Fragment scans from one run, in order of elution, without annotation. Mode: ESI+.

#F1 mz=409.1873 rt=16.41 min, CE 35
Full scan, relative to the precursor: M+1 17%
strong: 188.2164 205.1214
weak: 146.0435

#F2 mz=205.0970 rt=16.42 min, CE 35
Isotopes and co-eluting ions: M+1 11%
strong: 188.0898

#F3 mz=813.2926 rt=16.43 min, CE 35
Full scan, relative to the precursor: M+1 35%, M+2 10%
strong: 661.1050
medium: 295.0338 325.0768 367.1408 499.2442 529.1861 738.4126
weak: 337.0846 680.9515 737.4988

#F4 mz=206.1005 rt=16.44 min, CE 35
strong: 189.0744

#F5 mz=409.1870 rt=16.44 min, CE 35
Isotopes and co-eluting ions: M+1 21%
strong: 205.0505 275.1995
medium: 188.1244 247.0341 334.3416 364.4456 392.3173
weak: 221.2253 291.1714 296.8587 298.1075 347.3301 349.1647 373.0551 391.2345

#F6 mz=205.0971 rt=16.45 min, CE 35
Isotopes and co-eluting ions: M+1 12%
strong: 188.0669

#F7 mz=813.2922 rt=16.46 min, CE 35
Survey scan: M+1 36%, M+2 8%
strong: 661.1942
medium: 295.0582 324.9915 367.2358 529.1680
weak: 499.1321 643.1519

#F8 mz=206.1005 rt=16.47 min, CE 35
strong: 189.1227
weak: 188.3306

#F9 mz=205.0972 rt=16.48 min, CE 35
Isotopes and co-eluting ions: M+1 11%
strong: 188.1096

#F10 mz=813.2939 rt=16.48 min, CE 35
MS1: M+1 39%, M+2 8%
strong: 661.2282
medium: 294.9872 324.9809 367.1143 499.1824 529.2012 681.6301 738.2928
weak: 337.1255 643.1613 737.1405

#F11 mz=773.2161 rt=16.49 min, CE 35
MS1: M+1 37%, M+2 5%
strong: 303.1248 465.0889 610.9251 626.8831
medium: 449.1674

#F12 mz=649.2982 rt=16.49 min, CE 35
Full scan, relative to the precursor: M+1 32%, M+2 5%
strong: 188.1942 205.1373

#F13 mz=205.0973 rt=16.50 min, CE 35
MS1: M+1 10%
strong: 188.1069

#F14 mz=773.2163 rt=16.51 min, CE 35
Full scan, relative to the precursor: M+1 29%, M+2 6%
strong: 303.0945 465.0760 611.0585 626.9866
medium: 448.9431
weak: 447.1899

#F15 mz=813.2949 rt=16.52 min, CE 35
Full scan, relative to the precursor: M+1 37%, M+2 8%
strong: 661.2216 681.6578 737.6174 738.4692
medium: 295.0440 324.9598 499.2474 529.1841 666.9743 680.7047 723.1750 789.8705 795.1219 803.3538
weak: 337.2197 367.2519 667.8162 723.8333 724.5485 736.7430 739.4462 804.0493

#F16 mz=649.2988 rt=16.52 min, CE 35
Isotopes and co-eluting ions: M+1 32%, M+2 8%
strong: 188.0860 205.0833

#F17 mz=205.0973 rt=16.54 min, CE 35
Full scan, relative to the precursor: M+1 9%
strong: 188.1073

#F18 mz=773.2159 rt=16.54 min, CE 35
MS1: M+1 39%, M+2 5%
strong: 303.2068 465.1082 610.8718 627.0064
medium: 449.2159
weak: 754.9611

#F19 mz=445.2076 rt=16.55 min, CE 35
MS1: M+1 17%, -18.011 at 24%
strong: 363.9128 384.6784 427.2293
medium: 137.1560 177.1463 187.0889 229.1553 232.0044 264.1026 277.1909 281.7980 288.0314 298.2328 307.0798 312.2600 315.8821 317.1008 330.2406 347.2888 354.7302 371.8594 380.6617 386.0839 397.0437 399.1823 409.1693 413.4239 432.9590

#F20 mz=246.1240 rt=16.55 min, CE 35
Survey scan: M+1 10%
strong: 204.0713 228.0022
medium: 194.1159 200.0287 202.1754 205.1002 208.9804 210.0925 216.9943 218.1344
weak: 96.0885 109.0537 142.1658 143.0639 144.0053 162.9451 168.0721 171.1889 177.0503 180.1100 187.0775 211.0727 215.9303 229.1157 230.2496

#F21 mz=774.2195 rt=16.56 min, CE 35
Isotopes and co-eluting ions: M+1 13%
strong: 303.1900 304.1927 465.0359 466.0729 611.9689 627.3848 628.0539
medium: 343.3259 345.2784 493.1129 560.8688 593.2657 611.0251 727.4393 729.7614 742.1198 756.1500
weak: 231.0904 375.1406 414.1116 447.1714 479.4089 602.7434 633.2825 692.3179 699.1425 755.1349 757.1769

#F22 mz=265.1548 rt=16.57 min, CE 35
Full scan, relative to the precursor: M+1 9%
strong: 177.1526 248.1637
medium: 114.1357 206.2430
weak: 152.1823

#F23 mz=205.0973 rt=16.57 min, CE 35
strong: 188.1039

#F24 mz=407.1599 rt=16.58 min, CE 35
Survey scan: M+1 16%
strong: 245.0838

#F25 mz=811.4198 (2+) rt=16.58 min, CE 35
strong: 680.1746 736.7464 737.4545
medium: 666.1791 681.0509 722.8146 788.5986 794.0676 1066.4575 1164.4604 1165.4863
weak: 667.0511 723.7203 728.1427 793.3486 801.8817 1166.5466 1221.7023 1222.5436

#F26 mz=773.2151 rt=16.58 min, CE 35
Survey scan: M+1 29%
strong: 303.1933 464.9931 610.9955 626.9891
medium: 449.0736 755.0917
weak: 413.0887 431.1813 666.3982 740.6931 751.0717 754.4686

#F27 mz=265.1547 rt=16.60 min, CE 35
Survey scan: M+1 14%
strong: 177.0821 248.1203
medium: 114.1322 206.1711
weak: 115.1160 152.0811

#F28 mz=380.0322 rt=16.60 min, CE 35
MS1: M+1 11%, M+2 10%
strong: 311.9271

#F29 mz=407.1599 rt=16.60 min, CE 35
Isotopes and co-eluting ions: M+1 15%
strong: 245.1241

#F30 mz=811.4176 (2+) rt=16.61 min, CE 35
strong: 680.1666 736.7485
medium: 666.1562 680.8548 722.8000 737.4902 788.4901 793.7000 1164.5042 1165.4574 1222.5220
weak: 723.5166 728.1198 802.0464 1065.4106 1066.3896 1166.4872

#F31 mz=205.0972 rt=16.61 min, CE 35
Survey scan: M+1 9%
strong: 188.1270

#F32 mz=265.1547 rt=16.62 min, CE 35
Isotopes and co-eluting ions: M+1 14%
strong: 177.0553 248.1691
medium: 114.0924 206.2252
weak: 115.1489 152.1318

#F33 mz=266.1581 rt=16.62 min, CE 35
strong: 178.1367 249.1945
medium: 115.0937 177.0800 207.1149
weak: 114.0744 248.1624

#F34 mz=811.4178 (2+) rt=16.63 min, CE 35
strong: 680.4659 737.0914
medium: 666.2108 679.7983 722.7740 728.3024 736.4462 788.4758 793.6972 1066.4631 1164.5237 1165.5500
weak: 666.9208 723.4060 737.9499 1065.4244 1166.4520 1222.5537 1223.5677

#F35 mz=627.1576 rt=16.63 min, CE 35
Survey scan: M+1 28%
strong: 303.0528 465.0363
weak: 608.2682

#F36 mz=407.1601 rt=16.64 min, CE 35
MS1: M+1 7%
strong: 245.2059

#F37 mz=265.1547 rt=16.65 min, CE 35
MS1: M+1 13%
strong: 177.0685 248.1245
medium: 114.0635 206.1201
weak: 115.1048 152.0228

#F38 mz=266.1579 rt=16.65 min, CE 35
strong: 178.0761 249.1381
medium: 177.1003
weak: 114.1103 206.2216

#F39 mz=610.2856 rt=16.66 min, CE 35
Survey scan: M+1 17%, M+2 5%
strong: 397.2182 398.2676 448.2346 449.2250 578.3104
medium: 195.1217 366.2418 369.1824 437.2745
weak: 196.0522 236.1020 365.2802 368.1508 435.2977 436.3604 592.3563

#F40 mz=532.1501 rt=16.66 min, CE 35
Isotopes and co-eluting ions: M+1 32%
strong: 163.0502 370.0640
medium: 271.0955 284.0036 375.1424 393.1213
weak: 175.1407 205.1458 253.1031 289.1153 410.9785

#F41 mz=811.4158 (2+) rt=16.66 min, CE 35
strong: 680.2701 736.7714
medium: 666.5405 681.0826 722.7891 737.4677 788.5505 793.6462 1066.4636 1165.5757
weak: 723.5659 727.8104 802.2568 1065.3982 1164.5575 1166.5078 1222.4065

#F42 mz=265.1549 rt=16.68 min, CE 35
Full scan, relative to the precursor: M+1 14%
strong: 177.1007 248.1434
medium: 114.1385 206.0715
weak: 152.1020

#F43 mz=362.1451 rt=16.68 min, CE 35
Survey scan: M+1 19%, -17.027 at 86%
strong: 182.9134
medium: 164.8528 199.8983
weak: 180.1594

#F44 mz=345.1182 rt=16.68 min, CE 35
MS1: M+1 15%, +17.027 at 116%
strong: 211.2216 228.1378 266.8195 270.3053 281.3292 289.0361 296.3513 301.0544 318.0444 327.0575 328.2345 336.3472
medium: 165.0072 210.1381 213.0156 224.0452 230.0931 230.8755 255.0998 256.2873 272.9289 276.1540 277.0942 296.9724 299.0325 307.2055 317.1465 325.3409

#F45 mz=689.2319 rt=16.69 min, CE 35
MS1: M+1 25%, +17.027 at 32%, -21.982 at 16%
strong: 645.3386
medium: 394.1454 405.8522 435.1342 491.4059 553.6729 557.1092 564.8762 666.3201 675.5583 683.2265
weak: 346.3036 436.3579 501.9617 614.4869 628.6319 670.8270 671.9711 678.0963

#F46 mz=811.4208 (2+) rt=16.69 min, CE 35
strong: 680.1952 736.7663 737.5590
medium: 666.2214 680.9667 723.0416 788.5417 793.5322 1066.4365 1165.5420
weak: 667.0678 728.4466 802.1830 995.4278 1065.3763 1164.4583 1166.5542 1221.4011 1222.5243

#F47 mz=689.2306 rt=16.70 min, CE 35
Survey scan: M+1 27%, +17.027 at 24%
strong: 315.1005 645.1962 671.1492
medium: 273.2634 274.3057 437.1633 475.4237 503.4127 527.2591 539.2298 542.0623 543.2512 557.0270 568.3412 592.7618 608.9465 671.7969
weak: 237.9815 327.2620 367.1329 386.1238 455.3344 493.1840 556.1057 591.3226 600.3866 627.2938 629.3378

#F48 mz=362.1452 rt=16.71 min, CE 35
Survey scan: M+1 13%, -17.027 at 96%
strong: 137.0952 182.8931
medium: 164.8183 200.0261
weak: 180.1678

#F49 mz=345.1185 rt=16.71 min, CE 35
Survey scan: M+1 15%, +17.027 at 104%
strong: 287.9805 327.0906
medium: 223.9807 229.1712 255.1518 271.2446 285.2288 291.3058 298.0731 299.0140 303.2754 306.2681 309.1245 310.0698 313.2853 316.0282 317.1547
weak: 113.0756 166.1650 231.8566 243.1270 256.1141 272.9276 277.2072

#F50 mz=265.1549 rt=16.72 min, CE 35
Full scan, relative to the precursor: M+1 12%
strong: 177.0744 248.1670
medium: 114.0804 206.1612
weak: 115.1574 152.0730

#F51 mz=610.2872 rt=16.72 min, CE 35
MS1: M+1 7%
strong: 397.2638 398.3406 448.2404 449.2324 578.3096
medium: 195.1177 236.2505 365.3054 366.2818 369.2531 437.2333
weak: 196.1479 237.2442 368.1944 436.2136 577.3835

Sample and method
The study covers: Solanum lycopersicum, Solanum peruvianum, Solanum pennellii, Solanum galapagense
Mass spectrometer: LTQ-FT (Thermo Fisher Scientific)
Sample: organism: Solanum pimpinellifolium; tissue: fruit; cultivar: LA1589
Dataset: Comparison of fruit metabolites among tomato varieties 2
